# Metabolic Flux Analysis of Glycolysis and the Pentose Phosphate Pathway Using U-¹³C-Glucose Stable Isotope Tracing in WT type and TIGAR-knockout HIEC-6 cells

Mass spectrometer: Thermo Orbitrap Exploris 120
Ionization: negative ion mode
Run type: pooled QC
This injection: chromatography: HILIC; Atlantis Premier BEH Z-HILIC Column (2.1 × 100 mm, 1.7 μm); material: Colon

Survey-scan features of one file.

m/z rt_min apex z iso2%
190.0370 1.43 7.7e4 1 -
196.9942 1.43 7.7e4 - -
273.1271 1.43 5.0e4 1 -
192.0666 1.44 1.8e5 1 -
172.9579 1.44 1.4e5 - -
203.0326 1.44 6.1e4 - -
176.0387 1.44 5.3e4 - -
289.8967 1.44 5.2e4 - -
190.9653 1.44 4.9e4 - -
216.9616 1.44 2.9e4 - -
246.9811 1.46 2.7e4 - -
288.8988 1.46 5.3e4 - -
229.1556 1.46 3.7e4 - -
229.9298 1.48 1.1e5 - -
305.0230 1.49 5.9e4 - -
290.8945 1.49 2.5e4 - -
211.9292 1.50 9.5e4 - -
210.9313 1.50 4.2e4 - -
387.0259 1.50 3.1e4 - -
317.9764 1.50 3.1e4 - -
271.9404 1.51 1.5e5 - -
170.8332 1.51 7.2e4 - -
260.9879 1.51 2.3e4 - -
234.9914 1.52 2.3e5 - -
198.9704 1.52 1.0e5 - -
245.0778 1.52 3.6e4 - -
276.9429 1.52 2.9e4 - -
187.8847 1.52 2.7e4 - -
167.9393 1.52 2.3e4 - -
235.9915 1.52 2.3e4 - -
168.8362 1.52 4.9e4 - -
172.0979 1.52 4.1e4 - -
233.1030 1.52 3.6e4 - -
212.9274 1.52 2.6e4 - -
172.8302 1.53 4.4e4 - -
313.9330 1.53 2.9e4 - -
223.0208 1.54 7.0e4 - -
294.0231 1.54 6.4e4 - -
308.9705 1.54 4.0e4 1 -
213.9263 1.54 3.5e4 - -
353.9433 1.54 3.4e4 - -
291.0486 1.54 2.4e4 - -
220.0649 1.55 1.5e5 1 6
190.1084 1.55 4.0e4 - -
190.8592 1.57 1.9e5 - -
192.8563 1.57 1.4e5 - -
195.8552 1.57 4.7e4 - -
237.9505 1.57 3.9e4 - -
214.9037 1.57 2.9e4 - -
237.8395 1.59 9.4e4 - -
286.8837 1.59 7.6e4 - -
266.9155 1.59 6.7e4 - -
371.8611 1.59 4.6e4 - -
267.9131 1.59 4.2e4 - -
215.8348 1.59 4.1e4 - -
239.8368 1.59 3.0e4 - -
316.9212 1.59 2.9e4 - -
268.9106 1.59 2.9e4 - -
189.8508 1.59 2.4e4 - -
161.0217 1.60 2.0e5 - -
160.0377 1.60 1.7e5 - -
201.0710 1.60 1.3e5 - -
162.9137 1.60 1.1e5 - -
250.9760 1.60 7.9e4 - -
159.9192 1.60 6.0e4 - -
159.0424 1.60 5.6e4 - -
154.9156 1.60 4.9e4 - -
153.9088 1.60 4.7e4 - -
224.8711 1.60 4.4e4 - -
181.9116 1.60 4.1e4 - -
222.8740 1.60 4.1e4 - -
280.8668 1.60 4.1e4 - -
243.6412 1.60 3.8e4 - -
203.8992 1.60 3.3e4 - -
317.2850 1.60 3.1e4 - -
163.9119 1.60 2.7e4 - -
334.9779 1.60 2.4e5 - -
235.8440 1.60 2.3e5 - -
151.9136 1.60 9.0e4 - -
336.9729 1.60 8.4e4 - -
240.9021 1.60 6.5e4 - -
195.9298 1.60 5.8e4 - -
248.8892 1.60 3.3e4 - -
240.9250 1.61 1.1e5 - -
241.9227 1.61 9.3e4 - -
323.8133 1.61 4.6e4 - -
242.9204 1.61 3.8e4 - -
298.8396 1.61 3.5e4 - -
244.1550 1.61 2.8e4 - -
216.8804 1.62 2.3e5 - -
219.8754 1.62 2.1e5 - -
218.8765 1.62 1.4e5 - -
335.9752 1.62 8.4e4 - -
222.9522 1.62 5.9e4 - -
236.8422 1.62 5.9e4 - -
170.8875 1.62 4.3e4 - -
220.8730 1.62 4.1e4 - -
206.9747 1.62 2.6e4 - -
190.8592 1.63 1.7e5 - -
192.8563 1.63 1.0e5 - -
